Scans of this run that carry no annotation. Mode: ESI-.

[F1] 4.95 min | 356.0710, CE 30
61.9896(1000)

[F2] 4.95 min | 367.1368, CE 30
279.1585(1000) 279.1194(733) 261.1081(516) 247.0675(470) 186.0362(435) 323.1490(430) 131.0090(366) 83.0498(364) 261.1489(322) 59.0141(307) 151.1070(294) 87.0091(223) 279.1853(200) 277.0727(199) 142.0517(190) 217.1178(176) 57.0347(121) 183.1202(108) 113.0232(85) 43.0184(79) 264.1281(65) 187.0424(55)

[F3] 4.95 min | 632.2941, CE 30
265.1513(1000) 169.0664(148)

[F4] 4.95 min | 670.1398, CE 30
670.1447(1000) 626.4164(92)

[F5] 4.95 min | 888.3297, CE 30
888.3297(1000) 888.2924(631) 888.3654(474) 888.5333(421)

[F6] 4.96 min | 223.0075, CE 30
120.9734(1000) 102.9663(646) 43.0003(596) 90.9661(521) 120.9821(450) 83.0145(414) 59.0144(349) 145.0302(328) 42.0052(295) 182.9167(184) 160.9910(115)

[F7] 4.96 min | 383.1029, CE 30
197.0822(1000) 61.9891(153) 241.0795(101) 126.0229(73)

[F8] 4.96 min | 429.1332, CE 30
61.9887(1000) 394.2091(29)

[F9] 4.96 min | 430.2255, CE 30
61.9895(1000) 386.2031(573) 214.1589(171) 62.9869(62)

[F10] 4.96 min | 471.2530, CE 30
471.2552(1000) 342.2394(244) 131.0525(151)

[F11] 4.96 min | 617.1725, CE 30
249.0508(1000) 171.0796(577) 128.0347(312) 120.0093(181) 249.0578(174) 231.0435(84) 230.0655(84)

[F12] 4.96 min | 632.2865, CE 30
265.1469(1000) 632.2800(403) 265.0516(174)

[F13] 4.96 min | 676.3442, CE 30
676.3369(1000) 632.3192(309) 640.3219(156)

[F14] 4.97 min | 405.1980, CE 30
331.1626(1000) 301.1548(454) 313.1543(180) 361.1704(162) 200.1387(148) 103.0511(140) 257.1664(124) 405.1925(111) 274.1416(91) 304.1495(67) 343.1500(61) 256.1357(53) 131.0433(44) 244.1241(43) 169.0927(43) 152.0766(41) 143.0458(40) 199.1041(39) 301.1855(38) 233.1263(34) 118.0485(33) 283.1842(28)

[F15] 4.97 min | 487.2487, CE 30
443.2245(1000) 243.1495(86) 487.2528(83) 372.2292(28) 159.0711(28) 216.0998(21) 225.1402(17) 342.2018(16) 469.2133(13) 59.0147(10)

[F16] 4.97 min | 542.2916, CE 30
542.2924(1000) 61.9913(14)

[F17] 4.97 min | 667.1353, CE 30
667.1385(1000) 667.2863(12) 667.2281(10) 667.3352(6)

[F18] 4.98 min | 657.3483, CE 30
613.3301(1000) 522.2959(289) 621.0126(210) 639.3359(198) 655.2895(62) 613.2877(60)

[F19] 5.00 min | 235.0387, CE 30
164.0379(1000) 79.9572(453) 106.9790(90) 65.9993(27) 156.9456(19) 72.9938(16) 136.0119(16) 80.9631(15) 91.0291(13) 114.9409(12)

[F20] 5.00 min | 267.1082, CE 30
59.0155(1000)

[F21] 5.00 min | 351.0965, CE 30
351.0937(1000) 308.0894(645) 136.9913(82)

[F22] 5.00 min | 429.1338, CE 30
61.9886(1000) 61.8003(31) 59.0138(15)

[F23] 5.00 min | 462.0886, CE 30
462.0847(1000) 430.0881(232) 244.0782(58)

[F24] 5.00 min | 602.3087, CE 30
602.3060(1000) 572.2922(231) 584.3027(165) 572.3259(109) 164.0349(29)

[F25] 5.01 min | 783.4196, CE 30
783.4194(1000) 783.4577(487) 783.2327(256)

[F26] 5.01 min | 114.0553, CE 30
114.0536(1000)

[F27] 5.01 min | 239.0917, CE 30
71.0144(1000) 59.0138(844) 223.0210(459) 89.0249(332) 160.9510(223) 116.9704(190) 223.0365(131) 43.0190(115)

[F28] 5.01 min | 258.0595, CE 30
130.0872(1000) 114.0588(351) 61.9880(86)

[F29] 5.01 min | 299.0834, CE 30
172.9090(1000) 58.0305(579) 173.0157(500)

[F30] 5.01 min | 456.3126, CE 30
414.2732(1000) 439.2762(656) 172.1244(528) 155.0929(223) 130.0824(102) 130.0992(51)

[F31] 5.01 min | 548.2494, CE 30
504.2162(1000) 460.2016(717) 447.2102(706) 460.1838(478) 518.2480(254) 386.1651(219)

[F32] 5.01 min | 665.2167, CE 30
665.2131(1000) 290.0787(660) 114.0558(124) 246.0905(61)

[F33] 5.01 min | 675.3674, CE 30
612.3762(1000) 61.9888(958) 675.3666(670) 427.2698(16)

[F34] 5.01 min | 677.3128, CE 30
677.3043(1000) 659.3212(987) 598.2613(868) 580.2511(356) 659.2880(303) 615.2546(220) 518.1554(202) 615.2790(147) 612.3870(110) 61.9871(105) 629.3058(74)

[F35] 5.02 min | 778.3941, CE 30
778.3889(1000) 778.4370(400) 778.3567(240)

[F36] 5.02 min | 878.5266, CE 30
265.1471(1000) 878.5289(827)

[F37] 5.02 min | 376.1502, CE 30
341.1241(1000) 148.0376(878) 341.1075(556) 223.1452(539) 166.0927(465) 165.1112(309)

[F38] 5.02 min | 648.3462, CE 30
612.3741(1000) 428.2910(57) 427.2695(40) 427.2553(18) 114.0609(15) 563.2871(14)

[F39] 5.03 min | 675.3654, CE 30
612.3724(1000) 61.9885(624) 675.3729(302) 428.2953(19) 427.2647(15) 612.4788(14) 657.3211(12) 639.0710(12) 631.3784(12) 612.7729(12)

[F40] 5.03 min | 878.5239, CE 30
265.1468(1000) 265.0526(27)

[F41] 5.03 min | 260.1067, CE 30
128.0385(1000) 218.0913(979) 157.0826(554) 145.0951(532) 218.1094(326) 155.0831(275)

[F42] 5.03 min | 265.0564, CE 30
96.9592(1000) 105.0207(208) 59.0139(192) 71.0152(184) 89.0227(66) 101.0221(63) 87.0102(58) 83.0093(43)

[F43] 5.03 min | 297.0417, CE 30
116.9368(1000)

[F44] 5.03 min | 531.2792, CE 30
531.2795(1000) 487.2573(958) 443.2211(914)

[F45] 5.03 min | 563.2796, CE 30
563.2777(1000) 432.1884(117) 519.2238(85)

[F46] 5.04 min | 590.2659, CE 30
590.2712(1000) 590.2941(182)

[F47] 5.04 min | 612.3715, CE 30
612.3680(1000) 427.2689(268) 499.3257(80) 428.2863(55) 409.2485(31) 371.2580(27) 314.2142(20) 442.2985(18) 442.3157(15) 371.1962(12) 594.3408(11) 340.2043(11) 257.2044(9) 386.2460(9) 385.2448(9) 480.3043(8)

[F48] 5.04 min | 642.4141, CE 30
642.4182(1000) 598.3987(415)

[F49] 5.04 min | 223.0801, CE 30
59.0145(1000) 90.9737(97) 122.9500(18)

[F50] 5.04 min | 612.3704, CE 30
612.3687(1000) 427.2661(241) 499.3187(105) 428.2873(71) 442.2946(33) 314.2220(18) 340.2001(16) 370.2453(15) 568.2383(15) 409.2644(14) 186.0852(13) 385.2617(12) 371.1720(12) 594.3407(11) 314.1835(11) 442.2701(10) 428.2616(10) 428.3137(10) 385.2411(9) 279.1834(8) 258.1465(8) 258.1593(8)

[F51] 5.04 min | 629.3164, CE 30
612.3660(1000) 612.4007(833) 611.3438(500)

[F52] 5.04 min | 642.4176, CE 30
642.4166(1000) 598.3866(702) 598.3511(167) 299.1974(17)

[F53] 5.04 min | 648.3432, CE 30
612.3708(1000) 648.3492(78) 427.2606(64) 428.2830(36) 499.3293(32) 442.2878(15)

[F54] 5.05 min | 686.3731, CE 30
612.3708(1000) 686.3676(239) 427.2689(162) 114.0563(28)

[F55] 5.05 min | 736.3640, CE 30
736.3468(1000)

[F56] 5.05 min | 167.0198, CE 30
76.9709(1000)

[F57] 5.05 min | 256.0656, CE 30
61.9891(1000) 114.0559(430)

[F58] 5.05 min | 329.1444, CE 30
145.0832(1000) 248.9712(982) 243.1446(971) 59.0138(478) 154.1041(258) 61.9899(245)

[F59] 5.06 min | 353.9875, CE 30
139.0155(1000) 148.0079(224) 111.0188(215) 129.0132(80) 70.0280(79) 114.0223(71) 102.0022(56) 172.9548(52) 61.9904(22) 120.0145(17)

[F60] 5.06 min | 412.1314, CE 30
325.1162(1000) 152.9909(943) 61.9877(764) 114.0518(592)

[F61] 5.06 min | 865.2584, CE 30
865.2527(1000) 847.2530(152) 847.2871(25)

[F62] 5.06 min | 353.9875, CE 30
139.0150(1000) 111.0159(333) 173.0048(196) 148.0089(113) 114.0210(89) 120.0112(61) 70.0288(47) 59.0146(43) 68.0149(31) 176.9717(25) 61.9868(15)

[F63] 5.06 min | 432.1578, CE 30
240.0835(1000) 114.0197(689) 127.0480(582) 317.1407(460) 388.1948(382)

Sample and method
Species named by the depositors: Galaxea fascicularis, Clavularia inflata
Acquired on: ABI Sciex 6600 TripleTOF
Material: whole coral holobiont
Method: HILIC, negative mode
Time: 72 h
Treatment: heat stress (33 °C)
Project: Lineage-Specific Thermal Tolerance Mechanisms in Stony and Soft Corals: Insights from Photophysiology and Metabolomics
